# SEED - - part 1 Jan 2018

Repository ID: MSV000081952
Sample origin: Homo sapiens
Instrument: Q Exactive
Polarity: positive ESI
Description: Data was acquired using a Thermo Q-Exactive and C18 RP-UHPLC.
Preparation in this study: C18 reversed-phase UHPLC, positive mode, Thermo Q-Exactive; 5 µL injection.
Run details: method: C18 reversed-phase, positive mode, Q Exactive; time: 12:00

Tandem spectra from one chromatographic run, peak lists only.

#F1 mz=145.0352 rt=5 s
56.9652 ... 0.05
84.9598 ... 1.00
97.0077 ... 0.07
99.0441 ... 0.03
102.9703 ... 0.30
120.9809 ... 0.18
121.9661 ... 0.09
122.0192 ... 0.90
138.9912 ... 0.02

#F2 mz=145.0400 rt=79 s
56.9652 ... 0.04
84.9597 ... 1.00
85.9631 ... 0.02
86.0965 ... 0.02
97.0074 ... 0.08
99.0440 ... 0.04
102.9702 ... 0.28
120.9807 ... 0.18
121.9658 ... 0.05
122.0191 ... 0.92
138.9913 ... 0.02

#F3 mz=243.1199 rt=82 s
70.0654 ... 0.27
81.0703 ... 0.07
102.0914 ... 0.26
123.1166 ... 0.10
243.1200 ... 1.00

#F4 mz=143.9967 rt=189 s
56.9652 ... 0.10
70.0127 ... 0.05
79.0180 ... 0.40
84.9597 ... 1.00
88.0231 ... 0.33
97.0075 ... 0.05
97.0283 ... 0.03
102.9702 ... 0.30
120.0235 ... 0.09
120.9807 ... 0.18
121.9661 ... 0.05
122.0191 ... 0.44
134.0123 ... 0.04
138.9910 ... 0.03
143.9968 ... 0.02

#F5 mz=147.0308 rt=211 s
52.9648 ... 0.02
59.0497 ... 0.03
62.8859 ... 0.03
64.9276 ... 0.07
64.9553 ... 0.03
84.9598 ... 0.21
88.9525 ... 0.13
97.0077 ... 0.14
120.9808 ... 0.04
122.0190 ... 0.22
123.0228 ... 0.06
123.9643 ... 0.66
124.0148 ... 1.00
142.0256 ... 0.18
147.0308 ... 0.04

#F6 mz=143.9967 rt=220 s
56.9652 ... 0.15
70.0128 ... 0.08
79.0180 ... 0.76
84.9598 ... 1.00
88.0232 ... 0.61
97.0075 ... 0.05
97.0283 ... 0.04
98.0601 ... 0.02
102.9702 ... 0.28
120.0236 ... 0.08
120.9808 ... 0.16
121.9661 ... 0.08
122.0192 ... 0.41
134.0125 ... 0.04
138.9913 ... 0.02
143.9970 ... 0.03

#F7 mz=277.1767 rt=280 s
55.0545 ... 0.01
55.9681 ... 0.01
107.0851 ... 0.01
109.1012 ... 0.02
121.1010 ... 0.02
135.1166 ... 0.02
199.7786 ... 0.01
213.9232 ... 0.01
277.1767 ... 1.00

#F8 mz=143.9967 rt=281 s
56.9652 ... 0.17
62.9294 ... 0.06
70.0128 ... 0.11
79.0180 ... 1.00
81.0144 ... 0.03
84.9598 ... 0.49
88.0232 ... 0.78
90.0194 ... 0.02
97.0075 ... 0.03
97.0283 ... 0.04
102.9702 ... 0.15
103.9555 ... 0.03
120.0237 ... 0.03
120.9808 ... 0.07
121.9661 ... 0.46
122.0192 ... 0.27
134.0127 ... 0.02

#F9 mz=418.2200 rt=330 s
107.0857 ... 0.03
119.0855 ... 1.00
120.0888 ... 0.70
121.0922 ... 0.17
135.0802 ... 0.04
136.0840 ... 0.03

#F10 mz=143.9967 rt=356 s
56.9653 ... 0.14
62.9294 ... 0.07
70.0128 ... 0.12
79.0180 ... 1.00
81.0143 ... 0.02
84.9598 ... 0.18
88.0232 ... 0.74
97.0284 ... 0.05
102.9702 ... 0.05
103.9556 ... 0.03
120.9808 ... 0.03
121.9661 ... 0.40
122.0192 ... 0.08

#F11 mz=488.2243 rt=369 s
85.9978 ... 0.03
284.1080 ... 0.05
336.3085 ... 0.04
401.1659 ... 0.31
419.1783 ... 1.00
420.1803 ... 0.06
424.1818 ... 0.06
432.1847 ... 0.04
437.1891 ... 0.18
442.1933 ... 0.19

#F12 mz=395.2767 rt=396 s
58.9358 ... 0.03
60.0136 ... 0.03
95.0490 ... 0.05
132.8950 ... 0.04
155.0712 ... 0.08
217.2443 ... 0.04
339.9110 ... 0.03
395.2773 ... 1.00
